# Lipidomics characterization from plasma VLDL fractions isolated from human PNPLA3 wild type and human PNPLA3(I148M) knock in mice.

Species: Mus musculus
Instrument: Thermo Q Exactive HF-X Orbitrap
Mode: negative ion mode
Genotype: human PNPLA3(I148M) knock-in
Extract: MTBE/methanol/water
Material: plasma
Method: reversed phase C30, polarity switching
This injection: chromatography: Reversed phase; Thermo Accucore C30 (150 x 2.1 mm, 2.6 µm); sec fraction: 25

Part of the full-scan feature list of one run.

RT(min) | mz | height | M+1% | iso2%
22.74 | 579.573 | 1.8e5 | - | -
22.74 | 665.647 | 1.5e5 | - | -
22.74 | 435.894 | 1.5e5 | - | -
22.74 | 357.229 | 1.5e5 | - | -
22.74 | 736.586 | 1.5e5 | - | -
22.74 | 327.093 | 1.5e5 | - | -
22.74 | 294.098 | 1.3e5 | - | -
22.74 | 229.050 | 1.3e5 | - | -
22.74 | 400.109 | 1.2e5 | - | -
22.74 | 489.931 | 1.2e5 | - | -
22.74 | 291.087 | 1.1e5 | - | -
22.74 | 300.132 | 1.1e5 | - | -
22.74 | 399.150 | 1.0e5 | - | -
22.74 | 237.088 | 1.0e5 | - | -
22.74 | 375.152 | 1.0e5 | - | -
22.74 | 744.599 | 9.9e4 | - | -
22.74 | 497.459 | 9.1e4 | - | -
22.74 | 859.886 | 8.9e4 | - | -
22.76 | 467.948 | 2.6e5 | - | -
22.76 | 310.931 | 2.6e5 | - | -
22.76 | 300.082 | 2.5e5 | - | -
22.76 | 399.960 | 2.5e5 | - | -
22.76 | 414.125 | 2.2e5 | - | -
22.76 | 396.892 | 2.0e5 | - | -
22.76 | 334.998 | 1.9e5 | - | -
22.76 | 332.922 | 1.9e5 | - | -
22.76 | 279.010 | 1.8e5 | - | -
22.76 | 225.897 | 1.7e5 | - | -
22.76 | 267.010 | 1.6e5 | - | -
22.76 | 440.420 | 1.5e5 | - | -
22.76 | 404.929 | 1.5e5 | - | -
22.76 | 385.135 | 1.5e5 | - | -
22.76 | 307.109 | 1.4e5 | - | -
22.76 | 257.126 | 1.4e5 | - | -
22.76 | 265.951 | 1.4e5 | - | -
22.76 | 389.931 | 1.3e5 | - | -
22.76 | 734.750 | 1.3e5 | - | -
22.76 | 364.878 | 1.3e5 | - | -
22.76 | 365.135 | 1.2e5 | - | -
22.76 | 294.953 | 1.2e5 | - | -
22.76 | 747.762 | 1.2e5 | - | -
22.76 | 624.603 | 1.1e5 | - | -
22.76 | 429.136 | 1.1e5 | - | -
22.76 | 559.440 | 1.1e5 | - | -
22.76 | 280.083 | 1.0e5 | - | -
22.76 | 817.840 | 9.1e4 | - | -
22.76 | 298.116 | 8.5e4 | - | -
22.76 | 247.794 | 8.5e4 | - | -
22.76 | 239.073 | 7.1e4 | - | -
22.77 | 204.970 | 2.4e5 | - | -
22.77 | 454.436 | 1.9e5 | - | -
22.77 | 357.078 | 1.9e5 | - | -
22.77 | 314.109 | 1.9e5 | - | -
22.77 | 331.113 | 1.8e5 | - | -
22.77 | 386.130 | 1.7e5 | - | -
22.77 | 535.936 | 1.7e5 | - | -
22.77 | 321.944 | 1.5e5 | - | -
22.77 | 401.926 | 1.5e5 | - | -
22.77 | 636.639 | 1.4e5 | - | -
22.77 | 510.498 | 1.4e5 | - | -
22.77 | 457.919 | 1.3e5 | - | -
22.77 | 362.941 | 1.3e5 | - | -
22.77 | 246.121 | 1.3e5 | - | -
22.77 | 692.702 | 1.3e5 | - | -
22.77 | 680.666 | 1.3e5 | - | -
22.77 | 507.877 | 1.3e5 | - | -
22.77 | 693.679 | 1.3e5 | - | -
22.77 | 400.910 | 1.2e5 | - | -
22.77 | 315.143 | 1.2e5 | - | -
22.77 | 468.897 | 1.2e5 | - | -
22.77 | 277.072 | 1.2e5 | - | -
22.77 | 819.818 | 1.1e5 | - | -
22.77 | 427.157 | 1.0e5 | - | -
22.77 | 262.075 | 8.7e4 | - | -
22.79 | 442.895 | 2.8e5 | - | -
22.79 | 735.725 | 2.2e5 | - | -
22.79 | 446.907 | 1.9e5 | - | -
22.79 | 733.746 | 1.5e5 | - | -
22.79 | 652.635 | 1.5e5 | - | -
22.79 | 763.756 | 1.5e5 | - | -
22.79 | 496.483 | 1.4e5 | - | -
22.79 | 296.891 | 1.4e5 | - | -
22.79 | 678.686 | 1.2e5 | - | -
22.79 | 538.529 | 1.1e5 | - | -
22.79 | 622.623 | 1.1e5 | - | -
22.79 | 227.115 | 9.4e4 | - | -
22.79 | 469.427 | 9.2e4 | - | -
22.79 | 375.164 | 9.2e4 | - | -
22.79 | 414.985 | 9.1e4 | - | -
22.79 | 514.894 | 8.7e4 | - | -
22.79 | 500.853 | 7.0e4 | - | -
22.80 | 455.411 | 2.3e5 | - | -
22.80 | 510.882 | 2.2e5 | - | -
22.80 | 719.730 | 1.6e5 | - | -
22.80 | 538.960 | 1.5e5 | - | -
22.80 | 469.914 | 1.4e5 | - | -
22.80 | 213.099 | 1.1e5 | - | -
22.80 | 258.121 | 9.9e4 | - | -
22.80 | 274.977 | 9.8e4 | - | -
22.80 | 525.491 | 9.3e4 | - | -
22.80 | 385.147 | 6.5e4 | - | -
22.82 | 352.854 | 2.2e5 | - | -
22.82 | 224.971 | 1.9e5 | - | -
22.82 | 500.786 | 1.8e5 | - | -
22.82 | 498.786 | 1.5e5 | - | -
22.82 | 294.180 | 1.5e5 | - | -
22.82 | 578.870 | 1.5e5 | - | -
22.82 | 276.104 | 1.5e5 | - | -
22.82 | 236.930 | 1.3e5 | - | -
22.83 | 212.911 | 1.6e5 | - | -
22.83 | 248.937 | 1.6e5 | - | -
22.83 | 303.132 | 1.1e5 | - | -
22.85 | 325.034 | 9.9e4 | - | -
22.85 | 300.976 | 9.7e4 | - | -
22.85 | 361.149 | 8.1e4 | - | -
22.86 | 201.113 | 9.4e4 | - | -
22.86 | 765.734 | 9.1e4 | - | -
22.86 | 534.867 | 7.3e4 | - | -
22.88 | 428.964 | 2.5e5 | - | -
22.88 | 500.907 | 1.6e5 | - | -
22.88 | 249.150 | 1.6e5 | - | -
22.89 | 598.549 | 1.2e5 | - | -
22.89 | 594.964 | 1.0e5 | - | -
22.89 | 460.892 | 1.0e5 | - | -
22.89 | 588.835 | 8.0e4 | - | -
22.89 | 570.890 | 7.1e4 | - | -
22.91 | 919.906 | 1.0e5 | - | -
22.91 | 522.911 | 8.8e4 | - | -
22.91 | 714.626 | 8.5e4 | - | -
22.92 | 317.966 | 1.2e5 | - | -
22.92 | 727.601 | 9.7e4 | - | -
22.93 | 772.959 | 2.2e5 | - | -
22.93 | 625.577 | 1.9e5 | 46 | -
22.93 | 250.981 | 1.1e5 | - | -
22.93 | 262.075 | 9.1e4 | - | -
22.93 | 793.630 | 8.9e4 | - | -
22.93 | 239.130 | 8.8e4 | - | -
22.93 | 470.914 | 8.3e4 | - | -
22.95 | 383.354 | 1.6e5 | - | -
22.95 | 249.118 | 1.2e5 | - | -
22.95 | 710.650 | 1.1e5 | - | -
22.95 | 229.938 | 1.1e5 | - | -
22.95 | 262.124 | 9.4e4 | - | -
22.95 | 544.967 | 8.3e4 | - | -
22.96 | 241.095 | 1.5e5 | - | -
22.96 | 524.514 | 7.8e4 | - | -
22.96 | 421.943 | 7.7e4 | - | -
22.98 | 654.611 | 1.0e5 | - | -
22.98 | 264.935 | 1.0e5 | - | -
22.98 | 462.324 | 9.9e4 | - | -
22.98 | 763.606 | 9.0e4 | - | -
22.99 | 690.956 | 2.1e5 | - | -
22.99 | 486.952 | 1.1e5 | - | -
22.99 | 249.023 | 1.0e5 | - | -
22.99 | 285.968 | 8.8e4 | - | -
22.99 | 200.919 | 7.0e4 | - | -
23.01 | 466.945 | 1.2e5 | - | -
23.01 | 467.949 | 8.4e4 | - | -
23.04 | 231.048 | 1.0e5 | - | -
23.04 | 276.104 | 7.4e4 | - | -
23.05 | 246.977 | 8.0e4 | - | -
23.05 | 453.136 | 7.5e4 | - | -
23.05 | 725.693 | 7.2e4 | - | -
23.07 | 653.609 | 1.8e5 | - | -
23.07 | 458.895 | 1.3e5 | - | -
23.08 | 248.949 | 2.2e5 | - | -
23.08 | 262.075 | 2.2e5 | - | -
23.08 | 248.938 | 1.9e5 | - | -
23.08 | 752.721 | 1.8e5 | - | -
23.08 | 362.876 | 8.9e4 | - | -
23.08 | 570.890 | 8.8e4 | - | -
23.10 | 247.094 | 1.1e5 | - | -
23.10 | 492.856 | 1.1e5 | - | -
23.10 | 737.703 | 8.8e4 | - | -
23.11 | 835.812 | 2.0e5 | - | -
23.11 | 514.922 | 1.4e5 | - | -
23.11 | 399.960 | 9.5e4 | - | -
23.11 | 399.150 | 8.0e4 | - | -
23.13 | 331.113 | 1.0e5 | - | -
23.13 | 361.149 | 7.6e4 | - | -
23.14 | 313.047 | 1.2e5 | - | -
23.14 | 239.129 | 7.8e4 | - | -
23.14 | 458.392 | 7.7e4 | - | -
23.14 | 286.027 | 7.3e4 | - | -
23.16 | 892.878 | 1.2e5 | - | -
23.16 | 697.659 | 7.7e4 | - | -
23.17 | 224.970 | 1.7e5 | - | -
23.17 | 329.159 | 1.1e5 | - | -
23.17 | 344.091 | 1.0e5 | - | -
23.17 | 669.628 | 8.6e4 | - | -
23.19 | 681.641 | 1.5e5 | - | -
23.19 | 346.872 | 1.3e5 | - | -
23.19 | 538.529 | 6.9e4 | - | -
23.19 | 383.354 | 6.5e4 | - | -
23.20 | 236.930 | 1.5e5 | - | -
23.20 | 641.598 | 1.0e5 | - | -
23.20 | 201.113 | 9.3e4 | - | -
23.20 | 735.724 | 8.4e4 | - | -
23.22 | 269.140 | 1.3e5 | - | -
23.22 | 390.871 | 1.0e5 | - | -
